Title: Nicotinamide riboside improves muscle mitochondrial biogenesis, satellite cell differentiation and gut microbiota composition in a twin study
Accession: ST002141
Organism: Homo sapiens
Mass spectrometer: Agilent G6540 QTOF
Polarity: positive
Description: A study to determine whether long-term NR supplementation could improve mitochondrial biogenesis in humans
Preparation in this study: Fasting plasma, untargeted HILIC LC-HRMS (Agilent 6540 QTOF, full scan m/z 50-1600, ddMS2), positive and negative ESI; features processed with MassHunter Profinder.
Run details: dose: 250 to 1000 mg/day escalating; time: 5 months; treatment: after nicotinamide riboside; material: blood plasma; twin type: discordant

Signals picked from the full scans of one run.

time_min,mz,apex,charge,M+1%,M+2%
0.90,285.298,8.9e2,-,-,-
0.90,142.097,6.3e2,-,-,-
0.90,237.233,6.1e2,-,-,-
0.90,287.234,5.6e2,-,-,-
0.90,325.201,4.9e2,-,-,-
0.90,59.060,4.5e2,-,-,-
0.90,254.150,4.4e2,-,-,-
0.90,484.383,4.1e2,-,-,-
0.90,406.201,3.8e2,-,-,-
0.91,96.044,1.6e3,-,-,-
0.91,336.218,1.6e3,-,-,-
0.91,301.119,9.7e2,-,-,-
0.91,299.138,6.9e2,-,-,-
0.91,438.321,5.8e2,-,-,-
0.91,672.524,5.5e2,-,-,-
0.92,440.339,1.9e3,-,-,-
0.92,685.390,1.8e3,-,-,-
0.92,803.606,1.7e3,1,46,-
0.92,492.343,1.4e3,-,-,-
0.92,755.359,1.1e3,1,39,-
0.92,470.288,9.7e2,-,-,-
0.92,195.148,7.8e2,-,-,-
0.92,148.111,7.5e2,-,-,-
0.92,210.160,6.5e2,-,-,-
0.92,155.118,6.3e2,-,-,-
0.92,193.142,5.4e2,-,-,-
0.92,266.106,3.9e2,-,-,-
0.93,129.102,2.0e3,-,-,-
0.93,833.652,1.6e3,1,56,54
0.93,484.790,1.5e3,2,45,-
0.93,456.331,1.4e3,-,-,-
0.93,453.343,1.3e3,-,-,-
0.93,738.354,1.1e3,1,29,-
0.93,157.136,8.3e2,-,-,-
0.93,827.693,7.5e2,-,-,-
0.93,358.095,6.8e2,-,-,-
0.93,968.567,5.0e2,-,-,-
0.93,778.592,4.0e2,-,-,-
0.94,543.039,1.1e3,-,-,-
0.94,145.097,9.1e2,-,-,-
0.94,545.036,8.5e2,-,-,-
0.94,181.134,8.3e2,-,-,-
0.94,229.146,6.1e2,-,-,-
0.94,309.297,5.1e2,-,-,-
0.94,213.140,4.0e2,-,-,-
0.95,466.247,1.8e3,-,-,-
0.95,226.179,1.3e3,-,-,-
0.95,773.651,1.0e3,-,-,-
0.95,168.122,7.8e2,-,-,-
0.95,626.379,7.8e2,2,68,-
0.95,849.622,6.6e2,-,-,-
0.95,164.074,6.0e2,-,-,-
0.95,167.074,5.4e2,-,-,-
0.95,283.175,5.2e2,-,-,-
0.95,167.117,4.9e2,-,-,-
0.95,831.639,4.3e2,-,-,-
0.95,74.096,4.3e2,-,-,-
0.95,209.166,4.2e2,-,-,-
0.95,251.184,4.0e2,-,-,-
0.96,779.605,1.5e3,-,-,-
0.96,311.314,1.1e3,-,-,-
0.96,490.230,1.0e3,-,-,-
0.96,497.424,7.9e2,-,-,-
0.96,257.223,6.7e2,-,-,-
0.96,816.696,6.6e2,-,-,-
0.97,923.013,1.7e3,-,-,-
0.97,364.341,1.6e3,-,-,-
0.97,451.165,1.1e3,-,-,-
0.97,340.354,5.3e2,-,-,-
0.97,223.217,4.4e2,-,-,-
0.97,498.410,3.6e2,-,-,-
0.98,105.954,1.5e3,-,-,-
0.98,801.670,9.5e2,-,-,-
0.98,538.537,8.4e2,-,-,-
0.98,409.372,8.3e2,-,-,-
0.98,428.382,7.2e2,-,-,-
0.98,422.349,4.1e2,-,-,-
0.98,141.101,4.1e2,-,-,-
0.98,251.152,3.8e2,-,-,-
0.99,199.108,1.9e3,-,-,-
0.99,743.604,1.7e3,-,-,-
0.99,395.357,1.6e3,-,-,-
0.99,771.637,1.6e3,-,-,-
0.99,384.348,1.5e3,-,-,-
0.99,745.615,1.4e3,1,40,-
0.99,767.551,1.2e3,-,-,-
0.99,428.337,1.0e3,-,-,-
0.99,678.562,8.1e2,-,-,-
0.99,440.382,7.3e2,-,-,-
0.99,243.207,7.1e2,-,-,-
0.99,358.091,5.7e2,-,-,-
0.99,741.591,5.3e2,-,-,-
0.99,169.133,4.4e2,-,-,-
0.99,528.437,4.1e2,-,-,-
0.99,675.676,3.7e2,-,-,-
1.00,685.390,2.0e3,1,45,-
1.00,751.572,1.8e3,1,52,-
1.00,410.290,1.8e3,-,-,-
1.00,241.093,1.7e3,-,-,-
1.00,753.589,1.5e3,1,42,-
1.00,744.600,1.4e3,-,-,-
1.00,331.236,1.1e3,-,-,-
1.00,334.308,4.4e2,-,-,-
1.00,749.560,4.3e2,-,-,-
1.00,166.122,4.1e2,-,-,-
1.00,344.227,3.8e2,-,-,-
1.01,111.091,9.2e2,-,-,-
1.01,365.343,5.8e2,-,-,-
1.01,743.534,3.9e2,-,-,-
1.02,240.233,1.2e3,-,-,-
1.02,100.112,7.9e2,-,-,-
1.02,713.555,6.6e2,1,48,-
1.02,793.464,5.9e2,-,-,-
1.02,185.165,4.0e2,-,-,-
1.03,157.133,6.5e2,-,-,-
1.04,741.530,1.8e3,1,52,-
1.04,308.187,1.1e3,-,-,-
1.04,1432.157,1.0e3,1,88,-
1.04,828.437,8.5e2,1,53,54
1.04,1430.137,7.5e2,1,84,-
1.04,792.464,6.9e2,-,-,-
1.04,173.165,5.9e2,-,-,-
1.04,802.492,5.2e2,-,-,-
1.04,790.450,5.0e2,-,-,-
1.04,1462.136,3.8e2,-,-,-
1.04,290.284,3.7e2,-,-,-
1.05,739.515,1.7e3,1,41,-
1.05,274.201,1.5e3,-,-,-
1.05,779.538,1.2e3,-,-,-
1.05,742.543,1.1e3,-,-,-
1.05,398.375,9.2e2,-,-,-
1.05,125.000,9.0e2,-,-,-
1.05,1392.122,7.2e2,1,51,-
1.06,723.541,2.1e3,1,44,-
1.06,1402.112,1.4e3,1,101,-
1.06,227.129,8.3e2,-,-,-
1.06,829.682,6.7e2,-,-,-
1.06,64.015,5.2e2,-,-,-
1.06,590.452,5.1e2,-,-,-
1.06,394.316,4.3e2,-,-,-
1.06,208.136,4.2e2,-,-,-
1.06,1390.107,3.9e2,1,92,-
1.07,707.490,7.4e2,-,-,-
1.07,394.209,6.8e2,-,-,-
1.07,601.474,5.7e2,-,-,-
1.07,349.294,4.3e2,-,-,-
1.08,1376.097,1.2e3,1,65,98
1.08,356.191,1.1e3,-,-,-
1.08,713.499,8.5e2,-,-,-
1.08,801.653,4.1e2,-,-,-
1.09,248.169,1.7e3,-,-,-
1.09,382.260,1.2e3,-,-,-
1.09,708.497,5.5e2,-,-,-
1.09,768.587,5.2e2,-,-,-
1.09,803.660,4.8e2,-,-,-
1.09,583.375,4.7e2,-,-,-
1.09,830.684,4.0e2,-,-,-
1.09,711.539,4.0e2,-,-,-
1.10,370.249,1.6e3,-,-,-
1.10,697.525,1.2e3,1,57,-
1.10,711.483,7.9e2,-,-,-
1.10,366.371,6.6e2,-,-,-
1.10,372.272,5.6e2,-,-,-
1.11,377.186,1.2e3,-,-,-
1.11,695.508,9.4e2,-,-,-
1.11,181.133,7.6e2,-,-,-
1.11,234.221,7.2e2,-,-,-
1.11,229.198,6.6e2,-,-,-
1.11,316.250,6.2e2,-,-,-
1.11,206.190,5.5e2,-,-,-
1.11,396.357,4.8e2,-,-,-
1.11,131.163,4.5e2,-,-,-
1.11,137.117,4.4e2,-,-,-
1.11,157.170,4.1e2,-,-,-
1.12,414.300,2.2e3,1,36,-
1.12,132.102,1.7e3,-,-,-
1.12,378.328,7.5e2,-,-,-
1.12,242.223,6.6e2,-,-,-
1.12,395.326,6.3e2,-,-,-
1.12,672.524,5.4e2,-,-,-
1.12,213.196,5.2e2,-,-,-
1.12,170.129,4.6e2,-,-,-
1.12,153.101,4.1e2,-,-,-
1.12,283.179,4.0e2,-,-,-
1.12,410.346,3.9e2,-,-,-
1.13,540.447,1.8e3,-,-,-
1.13,330.228,1.5e3,1,35,-
1.13,488.277,1.2e3,-,-,-
1.13,659.512,1.0e3,1,47,-
1.13,345.273,7.8e2,-,-,-
1.13,155.118,5.9e2,-,-,-
1.13,153.138,4.6e2,-,-,-
1.13,868.551,4.2e2,-,-,-
1.14,434.781,1.8e3,2,48,-
1.14,164.103,1.3e3,-,-,-
1.14,472.304,1.3e3,1,28,-
1.14,576.371,8.8e2,2,72,-
1.14,199.128,8.3e2,-,-,-
1.14,281.221,7.6e2,-,-,-
1.14,245.092,7.0e2,-,-,-
1.14,122.080,6.5e2,-,-,-
1.14,484.386,5.2e2,-,-,-
1.14,385.351,4.8e2,-,-,-
1.14,115.086,4.3e2,-,-,-
1.14,271.200,3.7e2,-,-,-
1.15,315.264,1.3e3,-,-,-
1.15,588.366,8.8e2,-,-,-
1.15,150.058,8.1e2,-,-,-
1.15,271.203,5.4e2,-,-,-
1.15,181.168,4.7e2,-,-,-
1.16,227.171,9.7e2,-,-,-
1.16,515.414,5.1e2,-,-,-
1.16,804.550,3.7e2,-,-,-
1.17,585.373,2.1e3,-,-,-
1.17,74.096,1.3e3,-,-,-
1.17,363.310,7.7e2,-,-,-
1.17,100.076,6.9e2,-,-,-
1.17,174.149,6.7e2,-,-,-
1.17,122.054,6.1e2,-,-,-
1.17,200.166,5.4e2,-,-,-
1.17,679.509,5.4e2,-,-,-
1.17,195.185,4.6e2,-,-,-
1.17,256.263,4.0e2,-,-,-
1.18,302.196,2.2e3,-,-,-
1.18,550.386,2.0e3,1,32,-
1.18,572.370,1.5e3,-,-,-
1.18,297.253,1.1e3,-,-,-
1.18,428.338,9.3e2,-,-,-
1.18,554.362,7.2e2,2,58,-
1.18,428.382,6.0e2,-,-,-
1.18,319.283,5.4e2,-,-,-
1.18,528.434,4.2e2,-,-,-
1.18,256.174,3.9e2,-,-,-
1.18,133.076,3.6e2,-,-,-
1.19,312.326,1.1e3,-,-,-
1.19,116.107,8.6e2,-,-,-
1.19,346.260,8.0e2,-,-,-
1.19,100.112,7.9e2,-,-,-
1.19,590.322,6.7e2,-,-,-
1.19,538.386,6.7e2,-,-,-
1.19,608.466,4.9e2,-,-,-
1.19,171.149,3.8e2,-,-,-
1.20,676.286,1.8e3,1,25,-
1.20,356.242,1.2e3,-,-,-
1.20,412.769,1.1e3,2,58,-
1.20,337.142,8.8e2,-,-,-
1.20,111.055,5.1e2,-,-,-
1.20,272.235,4.9e2,-,-,-
1.20,824.522,4.6e2,-,-,-
1.20,346.129,4.2e2,-,-,-
1.20,112.038,4.1e2,-,-,-
1.20,202.108,4.0e2,-,-,-
1.20,358.094,4.0e2,-,-,-
1.21,582.297,9.8e2,-,-,-
1.21,617.465,8.5e2,-,-,-
1.21,606.450,8.1e2,-,-,-
1.21,203.062,6.5e2,-,-,-
1.21,440.378,4.1e2,-,-,-
1.22,562.327,1.6e3,1,44,-
1.22,566.322,1.5e3,-,-,-
1.22,402.286,1.1e3,-,-,-
1.22,262.253,7.1e2,-,-,-
1.22,203.066,4.3e2,-,-,-
1.22,396.326,3.9e2,-,-,-
1.22,615.258,3.9e2,-,-,-
1.22,430.329,3.8e2,-,-,-
1.23,1067.703,2.2e3,1,50,-
1.23,732.346,1.4e3,-,-,-
1.23,1003.706,1.0e3,-,-,-
1.23,168.123,9.7e2,-,-,-
1.23,580.432,5.4e2,-,-,-
1.23,710.205,5.1e2,-,-,-
1.23,193.141,5.0e2,-,-,-
1.23,156.137,4.0e2,-,-,-
1.23,757.617,3.7e2,-,-,-
1.23,472.375,3.7e2,-,-,-
1.24,227.175,1.9e3,-,-,-
1.24,114.055,1.2e3,-,-,-
1.24,613.255,1.1e3,-,-,-
1.24,594.484,9.1e2,-,-,-
1.24,504.345,7.7e2,-,-,-
1.24,721.584,5.7e2,-,-,-
1.24,109.075,5.6e2,-,-,-
1.24,532.440,5.4e2,-,-,-
1.24,675.676,4.1e2,-,-,-
1.25,560.310,1.7e3,-,-,-
1.25,105.953,1.7e3,-,-,-
1.25,1001.696,1.3e3,-,-,-
1.26,258.170,1.8e3,1,20,-
1.26,593.331,1.4e3,-,-,-
1.26,719.568,1.2e3,1,55,-
1.26,537.535,1.1e3,-,-,-
1.26,578.417,1.1e3,-,-,-
1.26,276.196,1.1e3,-,-,-
1.26,571.461,1.0e3,-,-,-
1.26,293.192,8.6e2,-,-,-
1.26,391.286,8.1e2,-,-,-
1.26,364.144,4.6e2,-,-,-
1.26,208.170,4.4e2,-,-,-
1.26,266.106,3.6e2,-,-,-
1.27,591.317,1.5e3,1,53,-
1.27,598.386,8.3e2,-,-,-
1.27,136.061,7.4e2,-,-,-
1.27,999.678,6.7e2,-,-,-
1.27,340.353,5.5e2,-,-,-
1.27,600.399,4.7e2,-,-,-
1.27,100.112,4.0e2,-,-,-
1.27,158.081,3.8e2,-,-,-
1.28,502.327,1.0e3,-,-,-
1.28,596.371,1.0e3,-,-,-
1.28,598.317,8.7e2,-,-,-
1.28,619.258,8.3e2,-,-,-
1.28,243.286,7.9e2,-,-,-
1.28,565.565,6.7e2,-,-,-
1.28,152.071,6.4e2,-,-,-
1.28,309.296,5.5e2,-,-,-
1.28,601.266,4.4e2,-,-,-
1.28,1277.909,4.1e2,-,-,-
1.28,354.339,4.0e2,-,-,-
1.28,542.425,3.8e2,-,-,-
1.28,280.238,3.7e2,-,-,-
1.29,508.340,2.1e3,1,43,-
1.29,1037.656,1.4e3,1,40,-
1.29,590.456,1.1e3,-,-,-
1.29,391.343,7.3e2,-,-,-
1.29,243.207,6.5e2,-,-,-
1.29,155.117,6.2e2,-,-,-
1.29,322.283,5.8e2,-,-,-
1.29,538.538,5.7e2,-,-,-
1.29,210.161,5.1e2,-,-,-
1.29,567.457,3.9e2,-,-,-
1.30,288.290,2.1e3,1,23,-
1.30,125.000,2.0e3,-,-,-
1.30,128.081,1.6e3,-,-,-
1.30,227.174,1.2e3,-,-,-
1.30,243.135,1.0e3,-,-,-
1.30,710.205,4.9e2,-,-,-
1.30,410.350,4.2e2,-,-,-
1.30,277.198,3.8e2,-,-,-
1.31,564.440,2.2e3,1,41,-
1.31,1013.658,1.7e3,1,43,-
1.31,585.230,1.3e3,-,-,-
1.31,595.258,9.4e2,-,-,-
1.31,257.223,6.8e2,-,-,-
1.31,172.169,6.2e2,-,-,-
1.31,1080.559,4.8e2,-,-,-
1.31,540.306,4.5e2,-,-,-
1.31,208.134,4.2e2,-,-,-
1.31,197.127,3.9e2,-,-,-
1.32,590.323,1.8e3,-,-,-
1.32,989.659,1.2e3,-,-,-
1.32,606.296,1.1e3,-,-,-
1.32,239.148,8.5e2,-,-,-
1.32,145.076,5.2e2,-,-,-
1.32,484.406,4.5e2,-,-,-
1.32,243.132,3.9e2,-,-,-
1.33,272.186,1.8e3,-,-,-
1.33,1135.672,1.6e3,1,73,59
1.33,167.092,9.4e2,-,-,-
1.33,590.382,7.4e2,-,-,-
1.33,1062.660,6.6e2,-,-,-
1.33,592.334,6.3e2,-,-,-
1.34,582.295,1.3e3,-,-,-
1.34,584.310,4.8e2,-,-,-
1.34,223.215,4.8e2,-,-,-
1.34,474.245,3.9e2,-,-,-
1.35,536.371,2.1e3,1,35,-
1.35,562.325,1.4e3,1,30,-
1.35,541.349,9.5e2,-,-,-
1.35,177.986,5.2e2,-,-,-
1.36,172.119,1.9e3,-,-,-
1.36,506.360,1.9e3,1,25,-
1.36,1591.063,1.1e3,-,-,-
1.36,136.048,1.0e3,-,-,-
1.36,152.022,7.6e2,-,-,-
1.36,72.044,7.5e2,-,-,-
1.36,231.147,4.9e2,-,-,-
1.36,131.162,4.6e2,-,-,-
1.37,1587.035,5.5e2,1,128,-
1.37,1572.099,4.7e2,-,-,-
1.38,672.288,2.3e3,1,34,-
1.38,496.419,1.9e3,-,-,-
1.38,1567.064,1.3e3,1,72,84
1.38,416.313,7.8e2,-,-,-
1.38,523.052,6.4e2,-,-,-
1.38,1086.660,4.3e2,-,-,-
1.38,1098.629,4.3e2,-,-,-
1.38,537.406,4.1e2,-,-,-
1.39,504.343,2.3e3,1,35,-
1.39,776.508,9.3e2,-,-,-
1.39,621.270,7.8e2,-,-,-
1.39,378.324,7.1e2,-,-,-
1.39,203.062,5.9e2,-,-,-
1.39,1082.654,5.1e2,-,-,-
1.39,1096.616,5.0e2,-,-,-
1.40,526.865,1.4e3,-,-,-
1.40,217.014,1.3e3,-,-,-
1.40,350.182,9.0e2,-,-,-
1.40,351.244,8.8e2,3,61,-
1.40,564.307,6.3e2,-,-,-
